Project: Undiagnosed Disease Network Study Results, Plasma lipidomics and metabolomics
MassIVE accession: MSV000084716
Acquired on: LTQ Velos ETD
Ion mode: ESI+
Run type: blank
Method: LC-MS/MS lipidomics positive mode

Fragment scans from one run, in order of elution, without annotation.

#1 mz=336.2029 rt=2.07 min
318.200 [1000],
319.211 [487],
97.049 [155],
301.198 [142],
278.261 [120],
123.165 [100],
276.195 [96],
109.060 [94],
101.109 [90],
285.200 [81],
195.046 [80],
157.098 [79],
248.252 [77],
114.986 [73],
290.246 [70],
113.136 [70],
247.282 [61],
294.199 [58],
292.181 [51],
218.208 [51],
273.259 [50],
204.246 [50]

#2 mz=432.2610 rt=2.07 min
113.060 [1000],
98.984 [851],
97.065 [820],
99.044 [792],
109.101 [694],
95.085 [422],
111.081 [422],
143.000 [399],
319.187 [396],
317.309 [373],
375.302 [345],
387.241 [335],
101.060 [320],
101.936 [310],
204.058 [307],
153.048 [287]

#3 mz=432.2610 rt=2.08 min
416.202 [1000],
415.252 [762],
373.178 [177],
398.286 [130],
397.222 [106],
375.205 [104],
345.245 [83],
387.362 [83],
321.017 [83],
123.074 [79],
389.292 [74],
370.122 [73],
333.104 [69],
335.008 [55],
113.071 [51],
356.367 [51],
99.138 [49],
97.088 [46],
359.255 [45],
351.379 [44],
319.152 [43],
155.196 [43]

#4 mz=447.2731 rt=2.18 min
431.267 [1000],
318.201 [301],
169.069 [293],
413.280 [271],
430.473 [263],
385.187 [199],
371.215 [191],
157.074 [162],
123.046 [159],
115.119 [152],
113.078 [144],
109.042 [135],
97.130 [130],
99.105 [128],
204.173 [98],
403.234 [95],
111.109 [85],
381.348 [75],
141.144 [73],
125.109 [73],
397.360 [72],
388.296 [62]

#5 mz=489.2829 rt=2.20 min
472.164 [1000],
471.190 [992],
480.785 [672],
454.312 [245],
429.191 [171],
391.134 [164],
431.237 [159],
443.428 [156],
426.262 [137],
401.290 [134],
359.156 [116],
369.258 [114],
283.117 [109],
445.260 [94],
371.069 [88],
453.352 [82],
407.225 [80],
444.398 [79],
375.224 [78],
299.199 [77],
123.135 [76],
413.276 [76]

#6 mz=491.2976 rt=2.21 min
475.233 [1000],
474.381 [974],
362.233 [531],
457.098 [474],
432.340 [384],
157.068 [304],
473.447 [252],
429.340 [249],
123.111 [243],
111.055 [188],
113.017 [172],
115.031 [141],
415.374 [140],
319.330 [137],
248.107 [129],
441.182 [124],
109.100 [117],
153.124 [106],
169.186 [106],
171.098 [106],
361.337 [105],
141.073 [104]

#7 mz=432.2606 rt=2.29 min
416.276 [1000],
415.336 [728],
387.266 [171],
388.177 [116],
373.280 [114],
375.301 [91],
398.300 [85],
397.274 [83],
370.272 [78],
369.230 [75],
414.382 [69],
99.117 [69],
303.238 [66],
313.131 [64],
320.952 [63],
356.318 [54],
329.235 [53],
382.283 [51],
275.138 [49],
157.124 [46],
152.854 [44],
233.199 [42]

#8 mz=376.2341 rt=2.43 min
359.174 [1000],
157.068 [613],
341.115 [457],
99.004 [414],
358.259 [200],
97.071 [120],
113.004 [87],
115.151 [85],
300.972 [71],
123.161 [70],
169.169 [64],
299.254 [64],
357.224 [64],
109.069 [59],
313.229 [59],
325.224 [58],
141.079 [57],
171.050 [53],
101.036 [49],
125.147 [49],
215.146 [46],
246.178 [41]

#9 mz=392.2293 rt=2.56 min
375.187 [1000],
374.256 [566],
357.195 [388],
157.133 [342],
113.067 [238],
99.047 [227],
115.060 [206],
332.278 [200],
97.124 [175],
280.247 [153],
101.075 [134],
341.275 [128],
111.036 [123],
373.310 [120],
346.316 [115],
148.991 [109],
329.262 [107],
333.223 [104],
123.118 [103],
279.236 [102],
334.226 [100],
262.134 [95]

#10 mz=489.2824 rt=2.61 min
480.828 [1000],
471.306 [662],
472.400 [525],
429.124 [390],
407.160 [250],
359.251 [229],
401.171 [227],
431.280 [166],
445.027 [154],
454.383 [134],
375.190 [108],
443.366 [107],
299.144 [92],
415.229 [91],
268.738 [86],
377.164 [85],
385.290 [83],
271.121 [77],
319.166 [75],
343.143 [69],
345.116 [69],
481.531 [68]

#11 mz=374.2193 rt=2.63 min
357.253 [1000],
358.305 [881],
293.043 [639],
315.216 [598],
331.194 [379],
317.228 [282],
340.281 [207],
275.272 [200],
287.249 [189],
245.198 [160],
255.274 [136],
261.301 [134],
231.160 [132],
161.090 [129],
329.397 [128],
189.113 [121],
235.209 [120],
123.152 [120],
301.233 [118],
205.119 [115],
339.264 [107],
333.255 [104]

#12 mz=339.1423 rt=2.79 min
321.193 [1000],
279.215 [904],
339.140 [616],
209.028 [466],
251.072 [400],
225.127 [219],
281.242 [199],
293.237 [197],
123.063 [188],
265.132 [186],
303.271 [145],
223.162 [145],
239.208 [124],
237.180 [120],
235.142 [110],
193.192 [106],
221.183 [105],
277.152 [104],
267.215 [94],
191.183 [84],
181.156 [82],
195.135 [81]
